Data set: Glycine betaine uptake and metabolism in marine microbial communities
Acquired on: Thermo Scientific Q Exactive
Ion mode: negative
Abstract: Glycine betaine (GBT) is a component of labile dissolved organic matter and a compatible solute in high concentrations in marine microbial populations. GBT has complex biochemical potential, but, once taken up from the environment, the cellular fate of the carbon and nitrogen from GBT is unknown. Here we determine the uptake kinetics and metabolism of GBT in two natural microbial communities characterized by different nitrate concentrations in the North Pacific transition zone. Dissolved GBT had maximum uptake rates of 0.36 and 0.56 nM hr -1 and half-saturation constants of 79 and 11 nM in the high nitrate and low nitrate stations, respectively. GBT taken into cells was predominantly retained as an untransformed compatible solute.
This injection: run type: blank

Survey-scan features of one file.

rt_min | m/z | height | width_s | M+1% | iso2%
16.31 | 60.9828 | 1.3e6 | 13 | - | -
16.39 | 60.9833 | 1.3e6 | 12 | - | -
16.47 | 60.9831 | 1.3e6 | 26 | - | -
16.48 | 145.0511 | 1.3e6 | 5 | - | -
16.48 | 148.0508 | 8.0e5 | 4 | - | -
16.50 | 61.9954 | 8.5e6 | 4 | - | -
16.58 | 60.9668 | 8.7e5 | 12 | - | -
16.64 | 68.0130 | 8.9e5 | 14 | - | -
16.66 | 107.0352 | 2.5e6 | 14 | - | -
16.67 | 61.0004 | 1.5e6 | 31 | - | -
16.71 | 62.9961 | 6.8e6 | 52 | - | -
16.71 | 60.9879 | 6.6e6 | 36 | - | -
16.77 | 61.0008 | 1.2e6 | 8 | - | -
16.86 | 60.9957 | 5.9e6 | 48 | - | -
16.91 | 60.9831 | 1.3e6 | 5 | - | -
16.94 | 106.0400 | 7.9e6 | 23 | 5 | -
16.94 | 107.0352 | 2.7e6 | 21 | - | -
16.94 | 83.0239 | 2.5e6 | 8 | - | -
16.94 | 109.0397 | 2.5e6 | 7 | - | -
16.94 | 91.0291 | 1.2e6 | 8 | - | -
16.94 | 68.0130 | 9.0e5 | 9 | - | -
17.01 | 65.0134 | 1.6e6 | 4 | - | -
17.01 | 92.0243 | 9.4e5 | 8 | - | -
17.01 | 66.0086 | 9.3e5 | 7 | - | -
17.01 | 82.0287 | 7.9e5 | 9 | - | -
17.07 | 60.9830 | 1.2e6 | 9 | - | -
17.10 | 61.0004 | 1.4e6 | 33 | - | -
17.21 | 60.9829 | 1.3e6 | 6 | - | -
17.21 | 60.9668 | 1.0e6 | 10 | - | -
17.27 | 60.9830 | 1.4e6 | 17 | - | -
17.37 | 61.9954 | 7.7e6 | 4 | - | -
17.48 | 61.0012 | 1.2e6 | 8 | - | -
17.53 | 107.0352 | 3.3e6 | 8 | 4 | -
17.53 | 109.0397 | 2.9e6 | 7 | - | -
17.53 | 132.0558 | 1.7e6 | 8 | - | -
17.53 | 91.0291 | 1.7e6 | 7 | - | -
17.53 | 65.0133 | 1.7e6 | 4 | - | -
17.53 | 145.0511 | 1.6e6 | 4 | - | -
17.53 | 136.0507 | 1.3e6 | 4 | - | -
17.53 | 122.0350 | 1.1e6 | 4 | - | -
17.53 | 66.0086 | 1.1e6 | 6 | - | -
17.53 | 148.0508 | 1.1e6 | 4 | - | -
17.53 | 68.0130 | 1.1e6 | 5 | - | -
17.53 | 92.0243 | 1.0e6 | 4 | - | -
17.53 | 163.0618 | 1.0e6 | 4 | - | -
17.53 | 121.0509 | 8.7e5 | 5 | - | -
17.53 | 131.0354 | 8.3e5 | 7 | - | -
17.53 | 105.0447 | 7.9e5 | 7 | - | -
17.62 | 90.9702 | 1.4e6 | 103 | - | -
17.67 | 74.9926 | 1.8e6 | 167 | - | -
17.67 | 60.9827 | 1.2e6 | 9 | - | -
17.70 | 60.9832 | 1.5e6 | 9 | - | -
17.70 | 60.9666 | 8.0e5 | 4 | - | -
17.84 | 60.9668 | 8.5e5 | 5 | - | -
17.86 | 61.0004 | 1.3e6 | 54 | - | -
17.90 | 60.9832 | 1.2e6 | 10 | - | -
18.05 | 60.9832 | 1.2e6 | 16 | - | -
18.11 | 61.0005 | 1.2e6 | 44 | - | -
18.17 | 60.9669 | 1.2e6 | 5 | - | -
18.17 | 61.0008 | 1.2e6 | 6 | - | -
18.20 | 60.9879 | 5.6e6 | 9 | - | -
18.28 | 107.0352 | 2.4e6 | 19 | 7 | -
18.30 | 134.0351 | 7.9e5 | 3 | - | -
18.31 | 60.9838 | 8.2e5 | 10 | - | -
18.42 | 74.9926 | 1.6e6 | 25 | - | -
18.46 | 60.9829 | 1.4e6 | 9 | - | -
18.54 | 60.9879 | 6.5e6 | 13 | - | -
18.68 | 107.0352 | 3.4e6 | 7 | - | -
18.68 | 109.0397 | 2.4e6 | 5 | - | -
18.68 | 83.0239 | 2.4e6 | 5 | - | -
18.68 | 65.0133 | 2.0e6 | 4 | - | -
18.68 | 145.0511 | 1.6e6 | 4 | - | -
18.68 | 66.0086 | 1.1e6 | 7 | - | -
18.68 | 68.0130 | 1.1e6 | 4 | - | -
18.68 | 136.0507 | 1.1e6 | 4 | - | -
18.68 | 92.0243 | 1.0e6 | 4 | - | -
18.68 | 82.0287 | 9.9e5 | 4 | - | -
18.68 | 122.0350 | 9.4e5 | 4 | - | -
18.68 | 163.0618 | 9.2e5 | 4 | - | -
18.68 | 148.0508 | 9.1e5 | 4 | - | -
18.68 | 131.0354 | 8.0e5 | 9 | - | -
18.68 | 108.0193 | 7.9e5 | 6 | - | -
18.69 | 74.9926 | 1.8e6 | 12 | - | -
18.69 | 60.9834 | 1.1e6 | 9 | - | -
18.71 | 60.9958 | 6.9e6 | 28 | - | -
18.76 | 61.0012 | 1.2e6 | 6 | - | -
18.87 | 61.0004 | 1.3e6 | 18 | - | -
18.91 | 61.0004 | 1.5e6 | 27 | - | -
18.95 | 60.9834 | 1.2e6 | 10 | - | -
19.02 | 60.9667 | 8.5e5 | 6 | - | -
19.02 | 61.0166 | 8.3e5 | 10 | - | -
19.10 | 60.9830 | 1.3e6 | 11 | - | -
19.18 | 90.9702 | 1.6e6 | 76 | - | -
19.20 | 60.9879 | 6.3e6 | 28 | - | -
19.26 | 60.9829 | 1.3e6 | 11 | - | -
19.34 | 74.9926 | 2.1e6 | 46 | - | -
19.36 | 109.0397 | 1.7e6 | 18 | - | -
19.36 | 65.0133 | 1.3e6 | 5 | - | -
19.37 | 61.0005 | 1.3e6 | 21 | - | -
19.39 | 60.9669 | 9.4e5 | 13 | - | -
19.45 | 60.9831 | 1.4e6 | 10 | - | -
19.50 | 60.9822 | 8.7e5 | 6 | - | -
19.64 | 60.9880 | 6.3e6 | 15 | - | -
19.66 | 60.9834 | 1.4e6 | 7 | - | -
19.72 | 61.0004 | 1.3e6 | 33 | - | -
19.80 | 60.9958 | 6.2e6 | 14 | - | -
19.83 | 107.0352 | 2.1e6 | 12 | - | -
19.83 | 65.0134 | 1.3e6 | 5 | - | -
19.92 | 60.9836 | 1.3e6 | 8 | - | -
19.92 | 61.0008 | 1.3e6 | 7 | - | -
19.95 | 60.9878 | 6.5e6 | 21 | - | -
19.99 | 60.9668 | 1.2e6 | 5 | - | -
19.99 | 61.0166 | 8.6e5 | 7 | - | -
20.00 | 109.0397 | 1.9e6 | 16 | - | -
20.00 | 65.0134 | 1.0e6 | 4 | - | -
20.07 | 60.8696 | 7.8e5 | 8 | - | -
20.08 | 74.9926 | 1.9e6 | 79 | - | -
20.08 | 60.9831 | 1.4e6 | 29 | - | -
20.08 | 61.1145 | 8.0e5 | 15 | - | -
20.25 | 90.9702 | 1.7e6 | 42 | - | -
20.27 | 60.9667 | 9.1e5 | 8 | - | -
20.29 | 60.9880 | 5.7e6 | 7 | - | -
20.41 | 66.0086 | 9.0e5 | 9 | - | -
20.43 | 60.9958 | 6.3e6 | 11 | - | -
20.49 | 60.9667 | 7.8e5 | 9 | - | -
20.60 | 131.0354 | 1.3e6 | 4 | - | -
20.60 | 118.0400 | 8.8e5 | 13 | - | -
20.62 | 60.9831 | 1.5e6 | 20 | - | -
20.66 | 65.0133 | 1.9e6 | 4 | - | -
20.66 | 68.0130 | 1.7e6 | 8 | - | -
20.66 | 136.0507 | 1.6e6 | 4 | - | -
20.66 | 122.0350 | 1.4e6 | 8 | - | -
20.66 | 66.0086 | 1.4e6 | 4 | - | -
20.66 | 175.0619 | 8.6e5 | 4 | - | -
20.66 | 107.0240 | 8.2e5 | 4 | - | -
20.70 | 60.9958 | 5.7e6 | 6 | - | -
20.74 | 60.9829 | 1.3e6 | 7 | - | -
20.74 | 82.0287 | 1.0e6 | 20 | - | -
20.79 | 61.0009 | 1.2e6 | 8 | - | -
20.81 | 60.9880 | 6.0e6 | 21 | - | -
20.82 | 132.0558 | 2.2e6 | 26 | - | -
20.84 | 60.9829 | 1.5e6 | 5 | - | -
20.87 | 60.9667 | 9.4e5 | 8 | - | -
20.89 | 60.9834 | 1.3e6 | 15 | - | -
20.90 | 61.0003 | 1.5e6 | 35 | - | -
20.92 | 62.9961 | 7.6e6 | 250 | - | -
20.95 | 60.9831 | 1.3e6 | 8 | - | -
20.96 | 61.0012 | 1.1e6 | 7 | - | -
21.01 | 60.9669 | 9.9e5 | 10 | - | -
21.03 | 106.0400 | 1.2e7 | 5 | 5 | 1
21.03 | 107.0353 | 4.2e6 | 9 | 4 | -
21.03 | 109.0397 | 3.5e6 | 5 | 6 | -
21.03 | 83.0239 | 3.4e6 | 5 | - | -
21.03 | 132.0558 | 2.4e6 | 7 | 9 | -
21.03 | 145.0511 | 1.8e6 | 9 | - | -
21.03 | 148.0508 | 1.8e6 | 4 | - | -
21.03 | 122.0350 | 1.6e6 | 4 | - | -
21.03 | 136.0507 | 1.5e6 | 5 | - | -
21.03 | 131.0354 | 1.3e6 | 5 | - | -
21.03 | 163.0618 | 1.2e6 | 5 | - | -
21.03 | 134.0351 | 1.2e6 | 9 | - | -
21.03 | 66.0086 | 1.1e6 | 7 | - | -
21.03 | 120.0557 | 1.0e6 | 9 | - | -
21.03 | 95.0240 | 9.7e5 | 5 | - | -
21.03 | 107.0241 | 9.6e5 | 4 | - | -
21.03 | 121.0509 | 9.0e5 | 9 | - | -
21.03 | 157.0512 | 8.6e5 | 9 | - | -
21.03 | 105.0447 | 8.5e5 | 9 | - | -
21.03 | 171.0670 | 8.1e5 | 5 | - | -
21.03 | 159.0670 | 8.0e5 | 5 | - | -
21.03 | 175.0620 | 7.8e5 | 4 | - | -
21.04 | 60.9881 | 7.5e6 | 10 | - | -
21.12 | 60.9833 | 1.5e6 | 29 | - | -
21.12 | 61.1145 | 8.8e5 | 46 | - | -
21.12 | 60.8696 | 8.0e5 | 11 | - | -
21.22 | 61.0006 | 1.6e6 | 29 | - | -
21.25 | 60.8696 | 8.1e5 | 5 | - | -
21.28 | 80.9640 | 1.2e6 | 46 | - | -
21.30 | 131.0354 | 9.2e5 | 8 | - | -
21.30 | 121.0509 | 7.8e5 | 9 | - | -
21.34 | 60.9959 | 7.5e6 | 43 | - | -
21.36 | 74.9926 | 2.0e6 | 33 | - | -
21.36 | 90.9702 | 1.7e6 | 13 | - | -
21.44 | 132.0558 | 1.9e6 | 9 | - | -
21.45 | 60.9919 | 7.1e8 | 250 | - | -
21.48 | 60.9830 | 9.1e5 | 5 | - | -
21.56 | 95.0240 | 1.3e6 | 5 | - | -
